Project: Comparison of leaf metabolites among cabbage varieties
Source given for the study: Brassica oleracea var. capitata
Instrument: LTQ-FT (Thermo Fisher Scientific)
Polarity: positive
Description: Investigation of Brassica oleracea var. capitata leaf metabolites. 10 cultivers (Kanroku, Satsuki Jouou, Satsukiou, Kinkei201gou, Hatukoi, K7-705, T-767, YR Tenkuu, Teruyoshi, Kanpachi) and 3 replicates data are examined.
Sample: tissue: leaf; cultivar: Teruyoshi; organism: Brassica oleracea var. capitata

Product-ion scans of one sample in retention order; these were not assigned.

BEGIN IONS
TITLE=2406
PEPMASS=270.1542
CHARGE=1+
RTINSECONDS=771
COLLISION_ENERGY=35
252.907 100
END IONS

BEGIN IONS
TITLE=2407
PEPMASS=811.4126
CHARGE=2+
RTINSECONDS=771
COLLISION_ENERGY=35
666.165 17
680.041 49
680.954 9
722.653 11
727.714 5
736.623 100
737.448 19
788.108 19
788.953 5
793.128 7
794.150 6
801.694 4
1065.520 6
1066.546 5
1164.578 18
1165.559 11
1221.642 7
1222.612 5
END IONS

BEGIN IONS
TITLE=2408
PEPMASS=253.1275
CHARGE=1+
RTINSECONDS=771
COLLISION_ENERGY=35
91.064 21
127.136 21
136.132 53
139.120 9
145.125 76
147.026 12
163.049 100
169.167 22
194.009 7
197.110 9
199.160 37
207.102 11
208.230 31
209.096 8
216.986 37
235.149 59
236.182 25
243.749 9
END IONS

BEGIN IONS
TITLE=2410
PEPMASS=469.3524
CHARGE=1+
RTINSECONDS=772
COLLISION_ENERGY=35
189.175 4
192.095 5
217.147 5
237.189 3
241.022 3
276.908 6
307.097 63
308.299 5
340.070 42
379.084 61
393.842 5
409.502 7
423.052 7
427.364 6
450.985 100
452.168 15
455.089 11
460.320 25
END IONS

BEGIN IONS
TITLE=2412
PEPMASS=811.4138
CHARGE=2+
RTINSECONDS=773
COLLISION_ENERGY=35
666.145 12
679.865 23
680.493 31
722.618 12
727.772 6
736.587 100
737.442 20
788.126 17
793.282 7
794.165 4
801.716 5
1065.556 7
1066.534 5
1164.575 16
1165.609 10
1166.619 4
1221.570 6
1222.627 5
END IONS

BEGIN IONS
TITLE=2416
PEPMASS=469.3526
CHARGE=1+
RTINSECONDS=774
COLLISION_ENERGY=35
221.130 8
271.086 3
289.257 4
305.960 5
306.991 67
325.255 4
340.159 43
349.241 11
351.181 3
378.973 27
388.678 5
394.306 9
423.179 12
427.780 24
451.050 100
452.110 26
END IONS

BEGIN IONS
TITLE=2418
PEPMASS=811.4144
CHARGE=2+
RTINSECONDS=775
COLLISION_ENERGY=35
666.058 10
666.808 4
679.824 17
680.481 37
722.691 13
723.542 7
736.669 100
737.379 25
788.274 19
788.925 8
793.323 6
793.969 8
1065.507 6
1066.545 7
1164.527 13
1165.542 15
1221.575 5
1222.576 5
END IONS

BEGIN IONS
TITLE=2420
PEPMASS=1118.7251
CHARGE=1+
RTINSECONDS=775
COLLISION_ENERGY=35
1090.967 100
END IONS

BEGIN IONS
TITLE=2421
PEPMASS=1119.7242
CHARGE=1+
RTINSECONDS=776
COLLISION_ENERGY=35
1021.220 100
END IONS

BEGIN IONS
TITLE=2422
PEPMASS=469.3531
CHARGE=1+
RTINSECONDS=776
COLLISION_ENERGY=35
210.214 12
305.793 9
307.257 48
339.991 32
352.797 17
357.047 9
369.411 8
377.950 14
379.109 31
380.255 12
397.459 15
404.927 9
422.509 16
427.987 15
441.731 9
450.432 11
451.082 100
460.151 18
END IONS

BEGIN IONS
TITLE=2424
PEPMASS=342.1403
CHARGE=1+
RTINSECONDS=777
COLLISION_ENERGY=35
180.151 100
END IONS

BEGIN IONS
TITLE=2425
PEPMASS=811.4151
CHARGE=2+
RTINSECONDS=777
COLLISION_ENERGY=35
666.147 12
680.123 45
681.021 12
722.671 12
727.699 5
736.676 100
737.484 23
788.171 16
788.892 4
793.282 6
794.168 6
801.710 4
1065.500 6
1066.508 5
1164.508 13
1165.608 13
1221.565 5
1222.677 5
END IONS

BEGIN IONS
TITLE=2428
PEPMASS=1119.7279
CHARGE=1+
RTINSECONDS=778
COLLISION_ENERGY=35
667.017 19
810.290 57
1023.027 100
1075.802 99
1091.239 23
END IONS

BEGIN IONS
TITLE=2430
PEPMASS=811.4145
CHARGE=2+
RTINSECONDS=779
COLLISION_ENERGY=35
665.852 5
666.603 10
680.169 53
681.028 8
722.701 11
723.510 4
727.531 5
736.618 100
737.487 25
788.211 23
793.568 12
802.077 7
1065.465 6
1066.480 4
1164.516 15
1165.606 13
1221.589 5
1222.616 7
END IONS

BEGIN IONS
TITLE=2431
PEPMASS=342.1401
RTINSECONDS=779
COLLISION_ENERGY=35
180.155 100
END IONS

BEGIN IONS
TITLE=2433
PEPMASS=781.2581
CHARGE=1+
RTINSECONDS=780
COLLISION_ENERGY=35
480.879 28
481.830 23
492.118 18
569.238 42
618.886 18
620.609 38
651.525 61
655.507 19
660.353 34
662.337 25
680.552 23
682.753 40
697.415 100
698.464 85
713.772 85
754.025 12
763.309 79
764.257 26
END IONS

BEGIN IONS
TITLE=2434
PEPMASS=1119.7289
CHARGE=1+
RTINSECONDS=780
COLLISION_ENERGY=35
623.500 100
706.623 56
1013.357 57
1072.159 40
1089.475 38
END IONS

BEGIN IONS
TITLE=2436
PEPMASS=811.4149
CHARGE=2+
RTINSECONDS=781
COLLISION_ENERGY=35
666.177 14
667.019 6
680.180 48
680.938 9
722.760 10
728.191 5
736.711 100
737.463 22
788.259 23
788.972 5
793.117 5
793.839 6
1065.557 5
1066.562 6
1164.514 13
1165.492 13
1221.589 5
1222.625 6
END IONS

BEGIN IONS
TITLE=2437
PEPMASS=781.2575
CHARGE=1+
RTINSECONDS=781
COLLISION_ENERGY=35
241.914 41
475.214 36
525.393 32
552.256 45
555.642 21
588.746 12
618.385 100
664.433 69
675.554 18
681.311 83
697.496 47
706.294 24
712.818 37
735.896 32
747.322 22
764.362 13
END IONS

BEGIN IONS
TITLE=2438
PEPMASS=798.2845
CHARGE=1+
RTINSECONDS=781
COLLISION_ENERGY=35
425.121 7
664.543 34
681.500 61
776.526 100
781.377 64
END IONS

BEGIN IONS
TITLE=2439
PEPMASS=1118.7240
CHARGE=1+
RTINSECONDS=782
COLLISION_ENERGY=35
833.713 100
END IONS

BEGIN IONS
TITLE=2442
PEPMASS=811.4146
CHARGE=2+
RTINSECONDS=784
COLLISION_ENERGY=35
666.165 14
680.138 44
680.962 11
722.682 17
723.410 4
727.938 4
736.649 100
737.469 21
787.845 5
788.482 16
793.748 9
801.840 4
1065.508 6
1066.538 4
1164.552 12
1165.485 13
1221.508 4
1222.573 7
END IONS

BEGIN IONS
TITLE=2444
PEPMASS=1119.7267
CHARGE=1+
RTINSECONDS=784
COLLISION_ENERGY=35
894.486 51
987.537 48
1091.753 100
1097.677 92
1101.212 16
END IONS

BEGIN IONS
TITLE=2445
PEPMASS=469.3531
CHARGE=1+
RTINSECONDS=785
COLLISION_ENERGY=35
135.991 8
192.217 12
265.086 6
306.133 14
308.306 19
316.116 5
320.736 10
339.963 38
347.792 9
367.813 17
394.379 6
423.165 22
423.898 12
427.928 100
451.033 78
454.283 22
455.163 9
461.277 11
END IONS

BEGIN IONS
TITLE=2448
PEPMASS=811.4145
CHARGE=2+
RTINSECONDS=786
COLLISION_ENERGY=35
666.167 16
680.131 62
680.945 16
722.660 12
723.507 7
728.154 6
736.321 55
737.005 100
787.827 8
788.503 22
794.098 8
801.948 6
1065.553 11
1066.581 7
1164.567 21
1165.573 17
1221.569 8
1222.535 9
END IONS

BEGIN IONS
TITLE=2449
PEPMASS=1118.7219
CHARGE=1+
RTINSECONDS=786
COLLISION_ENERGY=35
634.495 100
END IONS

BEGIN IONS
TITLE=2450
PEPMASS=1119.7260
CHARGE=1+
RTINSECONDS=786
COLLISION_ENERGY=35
749.623 100
855.421 35
END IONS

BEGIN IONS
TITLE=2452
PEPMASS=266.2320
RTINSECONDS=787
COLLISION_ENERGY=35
167.149 14
173.948 18
177.143 7
193.064 14
200.162 7
202.039 66
203.025 6
210.161 6
220.213 10
222.111 11
222.939 6
225.120 10
238.038 100
248.088 26
249.176 21
250.053 16
251.084 32
257.076 14
END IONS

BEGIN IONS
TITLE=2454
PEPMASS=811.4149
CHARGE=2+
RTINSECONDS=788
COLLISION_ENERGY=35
666.087 19
680.091 75
681.011 16
722.742 24
728.099 7
736.366 78
737.067 100
788.205 32
789.066 8
793.173 11
794.054 7
801.822 7
1065.443 9
1066.508 8
1164.550 25
1165.528 21
1221.655 7
1222.685 7
END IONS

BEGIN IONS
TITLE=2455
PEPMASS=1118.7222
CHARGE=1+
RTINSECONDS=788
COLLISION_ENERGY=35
823.851 100
END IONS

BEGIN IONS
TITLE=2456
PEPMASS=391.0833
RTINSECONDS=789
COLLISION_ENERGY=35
149.046 100
167.138 21
261.232 4
279.005 26
286.159 4
293.732 13
373.196 14
END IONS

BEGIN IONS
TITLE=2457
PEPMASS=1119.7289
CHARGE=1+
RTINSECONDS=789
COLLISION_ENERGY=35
632.439 100
650.320 98
855.388 62
987.438 32
END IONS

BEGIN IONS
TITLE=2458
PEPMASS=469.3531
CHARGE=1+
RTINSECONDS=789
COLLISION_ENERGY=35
213.147 6
275.064 6
288.876 9
307.123 9
324.242 7
340.143 9
347.984 18
350.079 7
365.958 9
407.305 6
427.951 100
433.360 10
438.970 10
441.155 11
444.124 6
451.135 41
452.097 12
461.156 10
END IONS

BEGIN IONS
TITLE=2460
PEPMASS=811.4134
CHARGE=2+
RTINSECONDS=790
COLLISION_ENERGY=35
666.114 11
680.092 49
680.971 9
722.672 13
727.767 4
736.589 100
737.437 20
788.087 18
788.802 6
793.153 7
794.071 5
801.685 6
994.454 4
1065.463 6
1164.532 16
1165.648 10
1221.630 7
1222.582 5
END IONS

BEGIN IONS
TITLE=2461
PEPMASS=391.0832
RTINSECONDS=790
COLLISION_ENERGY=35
149.125 100
167.062 35
260.282 5
278.873 28
293.950 11
327.249 3
373.184 13
END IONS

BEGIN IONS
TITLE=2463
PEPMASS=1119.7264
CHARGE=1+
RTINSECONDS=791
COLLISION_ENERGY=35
786.692 100
924.765 26
END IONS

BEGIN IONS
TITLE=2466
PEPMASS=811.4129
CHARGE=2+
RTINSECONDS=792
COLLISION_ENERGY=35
666.153 12
679.857 24
680.565 31
722.664 14
736.623 100
737.457 22
787.848 7
788.540 15
793.787 8
801.795 5
994.530 4
1065.524 9
1066.552 5
1164.580 14
1165.623 13
1166.569 4
1221.571 6
1222.622 4
END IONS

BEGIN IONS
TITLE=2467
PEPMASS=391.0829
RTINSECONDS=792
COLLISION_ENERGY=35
149.136 100
166.956 26
279.065 16
293.849 9
344.956 7
372.230 3
373.070 8
END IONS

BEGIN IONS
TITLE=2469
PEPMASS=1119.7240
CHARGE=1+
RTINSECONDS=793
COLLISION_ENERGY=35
987.582 100
END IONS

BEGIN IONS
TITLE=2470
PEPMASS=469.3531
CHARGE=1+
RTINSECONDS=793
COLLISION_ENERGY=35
240.272 13
249.120 21
307.100 34
308.241 31
315.254 22
337.874 14
339.986 16
345.942 17
364.010 20
380.229 14
407.959 13
416.880 17
427.689 100
433.169 28
448.361 23
451.137 29
452.090 18
452.957 83
END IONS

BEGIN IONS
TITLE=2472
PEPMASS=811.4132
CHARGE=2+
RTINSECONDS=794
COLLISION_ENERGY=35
666.181 10
679.816 27
680.499 31
722.555 12
728.578 3
736.601 100
737.450 20
787.827 7
788.581 14
793.190 7
794.043 7
801.732 5
1065.524 8
1066.525 4
1164.490 16
1165.563 12
1221.576 6
1222.524 4
END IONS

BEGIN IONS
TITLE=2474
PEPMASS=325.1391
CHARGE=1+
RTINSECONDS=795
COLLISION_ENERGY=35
268.194 100
269.288 33
307.240 12
307.891 32
END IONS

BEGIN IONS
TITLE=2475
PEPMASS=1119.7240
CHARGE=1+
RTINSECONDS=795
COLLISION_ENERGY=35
433.040 47
610.150 43
963.019 36
1072.525 100
END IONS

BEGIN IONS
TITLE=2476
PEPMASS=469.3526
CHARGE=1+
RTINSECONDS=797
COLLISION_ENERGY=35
135.049 13
316.096 13
324.252 18
325.055 14
336.749 20
355.030 25
379.149 29
393.925 28
404.479 28
412.707 100
422.942 45
433.227 14
440.246 52
441.111 18
445.772 17
451.124 88
452.180 47
459.669 19
END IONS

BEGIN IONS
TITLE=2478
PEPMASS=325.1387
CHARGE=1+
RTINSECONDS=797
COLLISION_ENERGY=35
146.077 100
268.190 65
269.306 34
307.008 18
307.951 81
END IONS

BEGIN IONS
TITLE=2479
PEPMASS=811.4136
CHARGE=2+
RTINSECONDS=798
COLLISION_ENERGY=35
666.491 13
680.298 61
722.802 14
728.054 7
736.285 32
737.034 100
788.249 18
789.119 5
793.221 6
794.086 7
801.921 5
1065.491 5
1066.475 6
1164.579 10
1165.552 16
1166.532 7
1221.613 6
1222.628 7
END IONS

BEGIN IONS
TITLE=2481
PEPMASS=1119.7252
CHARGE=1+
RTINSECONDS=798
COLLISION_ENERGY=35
368.322 100
531.496 43
END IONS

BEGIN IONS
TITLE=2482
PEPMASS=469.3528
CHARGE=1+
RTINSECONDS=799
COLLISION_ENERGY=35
209.245 22
244.282 24
307.211 19
308.106 31
336.297 34
338.009 16
340.273 27
349.236 15
378.727 28
403.461 23
410.003 20
412.862 62
423.402 47
433.242 16
444.199 35
451.109 100
452.118 17
455.707 37
END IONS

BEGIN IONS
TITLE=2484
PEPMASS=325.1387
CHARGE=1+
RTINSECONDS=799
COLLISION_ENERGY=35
146.065 86
212.201 3
268.195 100
269.275 30
306.835 6
307.791 69
END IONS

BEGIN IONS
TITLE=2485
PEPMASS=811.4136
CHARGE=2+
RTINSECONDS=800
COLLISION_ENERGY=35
666.194 19
680.203 56
680.872 9
722.907 19
723.710 4
728.047 8
736.691 100
737.502 35
788.429 27
793.746 10
995.520 4
1065.458 6
1066.491 8
1164.496 12
1165.582 21
1166.646 7
1221.523 4
1222.645 8
END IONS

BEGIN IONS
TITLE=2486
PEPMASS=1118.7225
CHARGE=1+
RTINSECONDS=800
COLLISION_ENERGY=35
1100.856 100
END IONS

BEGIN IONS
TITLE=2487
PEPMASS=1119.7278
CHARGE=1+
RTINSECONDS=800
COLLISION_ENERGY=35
654.624 77
1091.453 100
END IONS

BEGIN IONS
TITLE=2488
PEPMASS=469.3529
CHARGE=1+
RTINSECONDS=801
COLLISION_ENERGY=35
229.050 15
232.876 16
267.009 25
289.170 14
291.346 15
299.043 16
307.269 47
308.189 55
312.774 15
339.967 16
379.198 20
402.730 56
409.067 34
410.918 18
411.754 35
447.269 37
449.507 14
450.825 100
END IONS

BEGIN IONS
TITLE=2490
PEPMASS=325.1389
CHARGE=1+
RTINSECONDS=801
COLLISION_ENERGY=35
212.043 3
268.214 77
269.217 30
306.194 5
307.195 22
307.962 100
END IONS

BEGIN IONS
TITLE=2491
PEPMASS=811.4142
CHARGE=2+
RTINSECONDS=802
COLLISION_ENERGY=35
665.833 5
666.575 8
680.097 45
681.002 10
722.735 12
727.827 5
736.595 100
737.389 17
788.172 18
789.098 5
793.176 7
793.934 4
801.771 5
1065.524 6
1164.556 17
1165.561 10
1221.569 7
1222.531 5
END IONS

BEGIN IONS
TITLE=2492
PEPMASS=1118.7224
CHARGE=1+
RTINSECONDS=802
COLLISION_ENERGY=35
815.298 100
END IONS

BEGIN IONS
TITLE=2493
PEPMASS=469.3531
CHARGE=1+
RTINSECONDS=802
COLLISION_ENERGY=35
174.816 24
236.876 31
249.299 23
267.192 21
289.905 30
307.350 50
337.056 28
338.259 24
340.069 35
378.152 47
394.422 35
403.247 100
433.227 28
434.450 25
441.512 49
449.420 35
452.934 20
460.755 30
END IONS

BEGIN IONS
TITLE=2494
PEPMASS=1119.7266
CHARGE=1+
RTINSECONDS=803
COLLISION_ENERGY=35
439.427 37
588.431 97
736.423 100
893.295 50
END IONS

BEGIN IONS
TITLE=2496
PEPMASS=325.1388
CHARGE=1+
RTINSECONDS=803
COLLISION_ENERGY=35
146.134 100
268.173 52
269.163 19
307.136 20
307.950 69
END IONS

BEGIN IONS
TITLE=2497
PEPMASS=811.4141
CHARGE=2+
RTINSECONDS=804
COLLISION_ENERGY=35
666.120 14
680.059 48
680.963 9
722.381 7
723.103 9
736.628 100
737.447 19
787.880 9
788.550 11
793.201 8
801.639 6
994.488 4
1065.471 8
1066.531 4
1164.508 16
1165.591 13
1221.636 7
1222.623 6
END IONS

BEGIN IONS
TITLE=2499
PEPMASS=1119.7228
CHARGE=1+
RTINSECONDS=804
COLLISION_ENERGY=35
877.310 100
1045.076 79
1089.564 35
END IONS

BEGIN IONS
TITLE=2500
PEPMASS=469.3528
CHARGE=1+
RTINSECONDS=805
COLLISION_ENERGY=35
229.252 27
307.179 77
326.288 9
340.061 20
352.847 8
354.209 18
356.918 8
362.254 9
371.416 11
411.904 39
423.446 55
427.207 19
432.148 13
433.066 23
440.832 17
451.170 100
452.497 18
454.806 15
END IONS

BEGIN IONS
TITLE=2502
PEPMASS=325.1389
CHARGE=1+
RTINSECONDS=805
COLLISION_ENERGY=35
146.099 100
268.184 50
269.176 15
306.321 6
307.030 8
307.882 86
END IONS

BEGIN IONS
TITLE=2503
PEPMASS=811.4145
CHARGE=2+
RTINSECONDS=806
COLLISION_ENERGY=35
666.139 19
679.771 23
680.376 36
681.054 12
722.641 17
736.286 55
737.047 100
787.835 10
788.504 19
793.199 11
801.967 8
994.485 6
1065.488 7
1066.520 7
1164.506 18
1165.514 15
1221.567 9
1222.612 6
END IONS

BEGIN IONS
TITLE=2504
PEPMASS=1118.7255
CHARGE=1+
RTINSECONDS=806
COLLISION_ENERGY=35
666.314 100
END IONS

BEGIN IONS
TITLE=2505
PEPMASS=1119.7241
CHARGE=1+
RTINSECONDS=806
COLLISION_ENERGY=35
503.364 100
877.632 30
END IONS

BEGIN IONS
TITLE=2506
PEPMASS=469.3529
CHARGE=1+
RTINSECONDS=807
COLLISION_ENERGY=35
235.002 22
283.206 18
306.879 55
333.046 13
337.159 24
340.194 19
388.401 16
393.896 18
405.202 14
410.190 13
411.987 21
423.006 39
437.367 14
438.243 19
448.755 23
451.033 100
452.276 13
453.988 12
END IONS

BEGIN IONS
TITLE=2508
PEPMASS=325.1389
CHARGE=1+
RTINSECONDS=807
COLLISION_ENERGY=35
146.115 100
268.213 26
269.300 15
306.833 10
307.796 90
END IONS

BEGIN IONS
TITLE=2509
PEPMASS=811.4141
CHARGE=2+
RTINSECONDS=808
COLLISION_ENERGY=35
666.057 12
679.824 25
680.509 36
722.686 12
727.641 4
736.593 100
737.462 19
787.868 8
788.645 17
793.684 9
801.814 6
994.472 4
1065.463 7
1066.496 5
1164.550 16
1165.618 11
1221.661 6
1222.631 4
END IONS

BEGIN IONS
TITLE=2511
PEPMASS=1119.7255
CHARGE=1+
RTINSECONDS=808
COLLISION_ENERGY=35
808.417 63
1078.102 100
END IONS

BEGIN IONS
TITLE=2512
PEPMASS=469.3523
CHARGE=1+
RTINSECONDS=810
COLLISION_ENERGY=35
175.079 18
264.876 11
290.307 19
308.285 19
321.228 14
336.028 10
340.255 49
346.142 13
347.257 14
349.839 13
351.166 17
379.368 13
380.229 18
423.268 25
433.040 19
450.175 29
451.000 100
457.377 33
END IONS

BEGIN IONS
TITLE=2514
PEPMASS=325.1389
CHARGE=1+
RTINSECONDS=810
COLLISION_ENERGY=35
146.140 100
268.164 17
269.204 10
306.263 4
307.057 11
307.842 78
END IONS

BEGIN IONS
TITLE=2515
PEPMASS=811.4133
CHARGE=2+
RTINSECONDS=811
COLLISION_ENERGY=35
665.868 8
666.654 8
680.076 47
680.939 8
722.412 6
723.023 9
728.002 5
736.676 100
737.498 23
788.248 13
788.916 6
793.584 7
1065.418 7
1066.504 4
1164.546 14
1165.633 15
1221.650 6
1222.589 7
END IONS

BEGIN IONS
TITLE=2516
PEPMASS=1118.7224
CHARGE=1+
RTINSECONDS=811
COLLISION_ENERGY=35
1100.873 100
END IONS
